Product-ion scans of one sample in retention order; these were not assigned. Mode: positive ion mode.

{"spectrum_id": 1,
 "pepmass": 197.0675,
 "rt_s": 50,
 "peak_list": [[108.958, 677], [110.105, 677], [111.979, 984], [133.976, 1138], [140.038, 677], [141.048, 1293], [155.969, 1230], [158.059, 769], [162.039, 831], [164.021, 831], [173.988, 984], [174.028, 954], [174.990, 800], [181.157, 954], [192.247, 1169], [195.094, 769], [195.114, 800], [197.069, 9999]]}

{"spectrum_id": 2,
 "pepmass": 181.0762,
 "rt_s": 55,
 "peak_list": [[90.946, 577], [107.954, 649], [108.956, 625], [113.974, 433], [124.050, 3388], [130.965, 553], [134.006, 505], [136.074, 577], [140.950, 1706], [141.959, 649], [148.958, 889], [153.007, 409], [156.984, 1250], [159.970, 1659], [170.037, 625], [177.028, 625], [178.029, 409], [181.073, 9999]]}

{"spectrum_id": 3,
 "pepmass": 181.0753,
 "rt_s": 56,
 "peak_list": [[83.041, 637], [96.057, 461], [120.057, 373], [123.044, 1011], [123.083, 637], [123.113, 571], [131.976, 461], [135.040, 549], [137.019, 505], [139.963, 681], [148.978, 879], [159.966, 1494], [160.003, 615], [177.983, 923], [181.075, 9999]]}

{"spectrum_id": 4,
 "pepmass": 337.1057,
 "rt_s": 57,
 "peak_list": [[166.088, 1000], [179.009, 828], [231.105, 690], [238.007, 586], [241.062, 897], [262.076, 931], [290.970, 483], [296.060, 690], [301.145, 724], [310.896, 552], [317.078, 1069], [335.186, 1207], [337.105, 9999]]}

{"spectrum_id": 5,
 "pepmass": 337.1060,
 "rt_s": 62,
 "peak_list": [[136.000, 873], [141.048, 793], [166.997, 873], [177.030, 873], [188.026, 1071], [211.019, 1468], [211.081, 1627], [236.987, 674], [270.889, 754], [278.220, 833], [292.900, 754], [303.043, 1269], [316.062, 674], [317.215, 1389], [335.213, 714], [337.108, 9999]]}

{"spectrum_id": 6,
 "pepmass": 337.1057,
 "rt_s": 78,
 "peak_list": [[168.032, 476], [175.006, 696], [203.116, 769], [207.016, 806], [224.869, 1208], [253.951, 769], [254.005, 1684], [266.005, 952], [274.200, 549], [292.883, 549], [302.047, 622], [325.881, 806], [332.686, 403], [335.146, 513], [337.107, 9999]]}

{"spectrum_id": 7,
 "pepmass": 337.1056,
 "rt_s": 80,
 "peak_list": [[116.985, 678], [251.991, 466], [252.142, 233], [299.114, 297], [321.098, 551], [322.155, 678], [337.104, 9999]]}

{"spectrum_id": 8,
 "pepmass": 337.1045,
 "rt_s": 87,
 "peak_list": [[132.957, 553], [177.025, 830], [201.022, 1146], [261.038, 870], [277.145, 870], [335.189, 593], [337.107, 9999]]}

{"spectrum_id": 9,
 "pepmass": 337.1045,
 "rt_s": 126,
 "peak_list": [[110.085, 461], [149.134, 558], [163.034, 413], [180.920, 655], [186.130, 388], [252.948, 388], [276.975, 583], [298.089, 777], [314.042, 655], [314.951, 558], [337.104, 9999]]}

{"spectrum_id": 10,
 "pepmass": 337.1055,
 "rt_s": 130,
 "peak_list": [[103.055, 973], [154.101, 778], [172.944, 1089], [176.091, 622], [185.169, 934], [191.062, 817], [203.106, 817], [206.969, 778], [220.932, 1167], [234.941, 1050], [239.043, 856], [245.144, 1206], [312.902, 545], [319.155, 1012], [326.064, 778], [335.190, 739], [337.105, 9999]]}

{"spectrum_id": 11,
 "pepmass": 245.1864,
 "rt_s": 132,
 "peak_list": [[85.064, 655], [86.098, 4536], [128.070, 738], [132.100, 464], [158.070, 683], [194.991, 464], [199.178, 492], [204.021, 574], [204.143, 629], [211.074, 683], [211.102, 710], [215.116, 601], [215.983, 820], [228.120, 464], [241.000, 519], [242.884, 574], [243.127, 410], [245.188, 9999]]}

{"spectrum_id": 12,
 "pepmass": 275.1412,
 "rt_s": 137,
 "peak_list": [[84.081, 1291], [116.987, 1417], [125.113, 1000], [156.057, 917], [156.141, 1333], [170.019, 1000], [179.060, 709], [221.912, 1500], [232.126, 1250], [243.137, 750], [250.196, 958], [251.927, 1000], [259.075, 833], [275.139, 9999]]}

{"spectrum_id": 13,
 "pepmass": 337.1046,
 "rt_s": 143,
 "peak_list": [[86.095, 1294], [87.097, 1199], [153.004, 820], [156.114, 820], [175.037, 947], [177.018, 726], [178.070, 788], [181.102, 1356], [182.105, 757], [214.095, 788], [236.163, 1136], [262.201, 947], [281.088, 947], [313.200, 757], [319.121, 1072], [319.171, 757], [321.189, 851], [337.105, 9999]]}

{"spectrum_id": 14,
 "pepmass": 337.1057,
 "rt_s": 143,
 "peak_list": [[86.099, 2744], [91.061, 867], [97.064, 867], [133.085, 1011], [137.050, 903], [143.118, 1191], [147.040, 1155], [167.086, 903], [181.075, 1263], [231.020, 1047], [243.032, 867], [273.153, 903], [279.120, 1481], [291.142, 975], [319.133, 1083], [321.164, 975], [335.170, 867], [337.101, 9999]]}

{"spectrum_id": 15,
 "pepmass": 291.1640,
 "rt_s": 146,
 "peak_list": [[86.082, 256], [95.076, 352], [98.056, 597], [114.104, 298], [131.132, 608], [157.099, 395], [165.070, 565], [191.110, 309], [201.140, 309], [213.110, 277], [220.089, 267], [222.075, 480], [227.141, 288], [229.045, 277], [273.135, 330], [278.062, 469], [283.151, 320], [291.165, 9999]]}

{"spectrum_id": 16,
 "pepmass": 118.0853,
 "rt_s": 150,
 "peak_list": [[74.951, 519], [98.982, 649], [104.017, 1688], [118.086, 9999]]}

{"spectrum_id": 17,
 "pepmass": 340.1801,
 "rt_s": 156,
 "peak_list": [[87.047, 982], [89.054, 1205], [128.062, 804], [164.084, 1116], [183.072, 804], [190.011, 937], [198.112, 1071], [202.075, 937], [206.106, 1339], [228.907, 1071], [253.072, 937], [270.074, 1071], [285.195, 1608], [306.058, 893], [338.049, 848], [338.129, 759], [338.182, 937], [340.182, 9999]]}

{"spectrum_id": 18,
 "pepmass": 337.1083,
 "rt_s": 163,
 "peak_list": [[84.962, 465], [86.098, 871], [111.080, 435], [125.085, 420], [162.919, 375], [163.034, 721], [164.084, 390], [165.083, 496], [182.083, 2612], [183.093, 480], [193.116, 571], [220.997, 480], [243.179, 420], [251.018, 390], [252.183, 390], [253.146, 390], [319.010, 511], [337.105, 9999]]}

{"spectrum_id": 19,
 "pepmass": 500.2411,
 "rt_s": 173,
 "peak_list": [[99.100, 742], [112.087, 699], [171.088, 678], [176.066, 720], [199.084, 932], [212.100, 1377], [213.101, 1822], [259.101, 826], [287.134, 678], [300.105, 1250], [301.113, 911], [304.098, 784], [305.153, 3537], [306.146, 975], [357.160, 1313], [362.994, 678], [375.156, 9999], [376.160, 2076]]}

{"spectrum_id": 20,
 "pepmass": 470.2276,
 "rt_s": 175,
 "peak_list": [[109.103, 443], [123.042, 417], [163.080, 484], [166.035, 403], [175.087, 403], [181.088, 403], [184.094, 699], [226.115, 457], [227.100, 471], [240.145, 417], [244.953, 457], [245.099, 618], [285.123, 739], [317.150, 672], [345.145, 9999], [346.147, 2514], [468.202, 565], [470.231, 2137]]}

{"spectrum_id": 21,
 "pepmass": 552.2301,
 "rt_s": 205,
 "peak_list": [[169.112, 1261], [172.950, 1218], [175.158, 1174], [255.216, 1391], [273.131, 1218], [345.180, 1739], [357.213, 1261], [395.227, 3913], [396.241, 2043], [397.264, 1957], [413.238, 8998], [414.244, 3303], [431.237, 2347], [493.208, 1305], [511.199, 4782], [529.217, 9999], [530.205, 1174], [547.230, 3523]]}

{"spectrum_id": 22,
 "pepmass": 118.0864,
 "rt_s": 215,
 "peak_list": [[106.029, 1317], [106.523, 747], [118.086, 9999]]}

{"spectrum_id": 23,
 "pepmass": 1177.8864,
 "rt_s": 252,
 "peak_list": [[175.147, 198], [195.139, 237], [215.180, 393], [229.195, 220], [247.170, 300], [261.185, 219], [321.258, 245], [339.269, 651], [340.273, 216], [357.280, 9999], [358.283, 2522], [359.285, 251], [375.291, 935], [376.293, 280], [767.579, 324], [785.594, 4375], [786.597, 2025], [787.600, 510]]}

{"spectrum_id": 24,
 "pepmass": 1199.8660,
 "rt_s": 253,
 "peak_list": [[283.053, 312], [324.991, 253], [357.259, 228], [413.268, 4113], [414.267, 583], [415.284, 9999], [415.343, 304], [416.290, 1562], [417.289, 701], [431.233, 253], [433.289, 1131], [434.306, 684], [640.466, 279], [806.549, 236], [807.576, 3554], [808.578, 1571], [809.593, 448], [958.408, 228]]}

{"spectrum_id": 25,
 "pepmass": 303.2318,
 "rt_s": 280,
 "peak_list": [[105.067, 2137], [122.098, 954], [130.076, 954], [135.115, 954], [136.047, 1183], [147.126, 1527], [149.131, 992], [150.963, 1069], [160.122, 1488], [181.136, 992], [189.163, 1260], [193.125, 992], [244.978, 1030], [247.178, 1297], [279.036, 992], [287.244, 1030], [298.069, 1145], [303.234, 9999]]}

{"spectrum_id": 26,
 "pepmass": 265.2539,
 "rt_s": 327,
 "peak_list": [[85.101, 942], [91.054, 942], [95.084, 986], [111.084, 1793], [113.096, 1031], [119.088, 1076], [123.092, 1300], [123.117, 1570], [135.104, 1300], [137.129, 1883], [149.134, 2376], [151.148, 1076], [153.018, 1300], [165.162, 2780], [178.169, 1121], [247.243, 2242], [248.251, 1704], [265.255, 9999]]}

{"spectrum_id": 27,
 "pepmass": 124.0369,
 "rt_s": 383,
 "peak_list": [[115.968, 1484], [124.036, 9999]]}

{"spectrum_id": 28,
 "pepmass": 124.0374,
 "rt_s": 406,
 "peak_list": [[111.936, 9999]]}

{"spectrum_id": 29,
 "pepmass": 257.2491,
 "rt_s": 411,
 "peak_list": [[83.050, 576], [97.102, 1078], [121.086, 652], [125.134, 627], [137.096, 652], [147.119, 627], [187.153, 526], [187.177, 702], [195.105, 752], [201.186, 551], [215.205, 702], [219.138, 677], [221.112, 1053], [238.002, 576], [240.085, 526], [243.164, 627], [252.934, 576], [257.250, 9999]]}

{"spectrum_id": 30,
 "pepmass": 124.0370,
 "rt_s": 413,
 "peak_list": [[123.086, 1527], [124.036, 4370], [124.087, 9999]]}

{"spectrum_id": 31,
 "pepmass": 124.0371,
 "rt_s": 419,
 "peak_list": [[113.964, 4366], [124.038, 9999]]}

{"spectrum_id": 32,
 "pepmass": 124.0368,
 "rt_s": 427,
 "peak_list": [[83.061, 3579], [124.039, 9999]]}

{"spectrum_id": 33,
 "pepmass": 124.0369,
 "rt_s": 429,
 "peak_list": [[83.062, 4826], [124.037, 9999]]}

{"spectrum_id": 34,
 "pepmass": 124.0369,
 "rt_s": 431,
 "peak_list": [[123.062, 483], [123.077, 1448], [123.100, 897], [124.035, 1689], [124.086, 9999]]}

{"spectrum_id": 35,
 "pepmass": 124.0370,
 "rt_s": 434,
 "peak_list": [[123.089, 1493], [123.962, 256], [124.033, 1428], [124.069, 1450], [124.086, 9999]]}

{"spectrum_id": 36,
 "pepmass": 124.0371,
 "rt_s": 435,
 "peak_list": [[123.039, 721], [123.059, 547], [123.093, 970], [124.038, 2413], [124.087, 9999]]}

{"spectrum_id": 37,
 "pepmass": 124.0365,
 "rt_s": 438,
 "peak_list": [[91.005, 4308], [124.037, 9999]]}

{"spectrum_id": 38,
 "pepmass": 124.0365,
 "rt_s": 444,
 "peak_list": [[123.079, 1072], [124.033, 2934], [124.085, 9999]]}

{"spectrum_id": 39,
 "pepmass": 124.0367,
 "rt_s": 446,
 "peak_list": [[123.090, 1334], [124.038, 2849], [124.087, 9999]]}

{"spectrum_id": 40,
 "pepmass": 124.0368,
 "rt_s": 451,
 "peak_list": [[123.095, 1351], [124.037, 3120], [124.087, 9999]]}

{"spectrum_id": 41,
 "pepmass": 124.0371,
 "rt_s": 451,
 "peak_list": [[96.045, 2129], [124.035, 9999]]}

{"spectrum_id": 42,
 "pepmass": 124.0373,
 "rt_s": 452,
 "peak_list": [[116.972, 9999], [124.038, 9999]]}

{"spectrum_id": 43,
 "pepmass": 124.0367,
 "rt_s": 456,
 "peak_list": [[123.063, 478], [123.090, 1882], [123.842, 618], [124.034, 1095], [124.051, 1095], [124.087, 9999]]}

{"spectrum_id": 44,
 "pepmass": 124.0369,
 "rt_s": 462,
 "peak_list": [[119.963, 1379], [124.036, 9999]]}

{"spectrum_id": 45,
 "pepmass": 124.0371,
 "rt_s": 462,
 "peak_list": [[123.077, 554], [123.091, 626], [124.037, 3662], [124.087, 9999], [124.131, 795]]}

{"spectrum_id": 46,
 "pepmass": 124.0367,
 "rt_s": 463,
 "peak_list": [[112.040, 4433], [124.036, 9999]]}

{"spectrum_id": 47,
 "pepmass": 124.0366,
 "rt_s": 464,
 "peak_list": [[83.059, 2143], [124.037, 9999]]}

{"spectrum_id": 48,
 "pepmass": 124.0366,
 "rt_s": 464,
 "peak_list": [[115.964, 1856], [124.035, 9999]]}

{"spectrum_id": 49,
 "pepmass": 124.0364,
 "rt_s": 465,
 "peak_list": [[123.092, 1034], [123.961, 338], [124.035, 2406], [124.086, 9999]]}

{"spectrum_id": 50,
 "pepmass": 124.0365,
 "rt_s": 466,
 "peak_list": [[123.089, 1240], [123.118, 382], [124.021, 458], [124.038, 1698], [124.086, 9999]]}

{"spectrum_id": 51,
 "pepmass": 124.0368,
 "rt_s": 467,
 "peak_list": [[83.062, 1586], [124.035, 9999]]}

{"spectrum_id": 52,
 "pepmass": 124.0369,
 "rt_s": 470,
 "peak_list": [[123.090, 2351], [124.037, 1404], [124.086, 9999]]}

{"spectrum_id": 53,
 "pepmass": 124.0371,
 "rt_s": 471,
 "peak_list": [[83.060, 3872], [124.036, 9999]]}

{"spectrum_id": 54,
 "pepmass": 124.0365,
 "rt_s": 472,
 "peak_list": [[123.088, 3054], [124.036, 3010], [124.055, 839], [124.087, 9999]]}

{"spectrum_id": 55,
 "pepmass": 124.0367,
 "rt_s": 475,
 "peak_list": [[83.059, 1860], [124.037, 9999]]}

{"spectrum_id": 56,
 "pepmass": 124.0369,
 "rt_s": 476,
 "peak_list": [[83.060, 5898], [124.037, 9999]]}

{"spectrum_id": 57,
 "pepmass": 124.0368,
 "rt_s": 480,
 "peak_list": [[82.062, 1923], [124.037, 9999]]}

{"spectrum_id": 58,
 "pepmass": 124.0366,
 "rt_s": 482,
 "peak_list": [[84.045, 1459], [124.037, 9999]]}

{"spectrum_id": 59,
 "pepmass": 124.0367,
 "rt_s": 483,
 "peak_list": [[122.088, 1299], [124.037, 9999]]}

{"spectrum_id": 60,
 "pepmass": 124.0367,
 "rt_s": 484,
 "peak_list": [[83.063, 5000], [124.037, 9999]]}

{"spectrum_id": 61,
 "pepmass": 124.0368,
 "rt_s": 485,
 "peak_list": [[97.010, 3169], [107.016, 3535], [124.036, 9999]]}

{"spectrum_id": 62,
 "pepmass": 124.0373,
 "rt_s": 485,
 "peak_list": [[123.095, 2042], [124.041, 1330], [124.086, 9999]]}

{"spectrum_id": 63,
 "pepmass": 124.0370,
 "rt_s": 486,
 "peak_list": [[123.081, 1334], [124.041, 1199], [124.086, 9999]]}

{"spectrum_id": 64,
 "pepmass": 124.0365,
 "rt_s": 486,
 "peak_list": [[83.062, 2195], [124.035, 9999]]}

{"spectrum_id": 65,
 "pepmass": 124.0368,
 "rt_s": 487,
 "peak_list": [[83.060, 6517], [94.028, 2678], [124.036, 9999]]}

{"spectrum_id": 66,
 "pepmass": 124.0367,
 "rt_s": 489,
 "peak_list": [[95.049, 1304], [124.036, 9999]]}

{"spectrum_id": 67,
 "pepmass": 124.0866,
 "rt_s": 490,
 "peak_list": [[83.061, 799], [124.087, 9999]]}

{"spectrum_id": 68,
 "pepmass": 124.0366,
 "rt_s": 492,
 "peak_list": [[80.047, 6977], [84.054, 6513], [124.036, 9999]]}

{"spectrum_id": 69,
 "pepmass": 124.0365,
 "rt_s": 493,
 "peak_list": [[81.067, 1839], [124.038, 9999]]}

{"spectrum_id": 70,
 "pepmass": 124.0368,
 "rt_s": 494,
 "peak_list": [[83.056, 1224], [124.037, 9999]]}

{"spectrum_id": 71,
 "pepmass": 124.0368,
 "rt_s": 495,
 "peak_list": [[80.046, 2058], [83.060, 5147], [95.084, 3528], [124.035, 9999]]}

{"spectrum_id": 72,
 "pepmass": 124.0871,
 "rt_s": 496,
 "peak_list": [[123.082, 1413], [124.038, 2790], [124.088, 9999]]}

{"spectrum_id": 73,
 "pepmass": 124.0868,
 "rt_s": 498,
 "peak_list": [[84.043, 686], [124.086, 9999]]}

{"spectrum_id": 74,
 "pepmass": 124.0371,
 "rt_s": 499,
 "peak_list": [[83.061, 4935], [124.037, 9999]]}
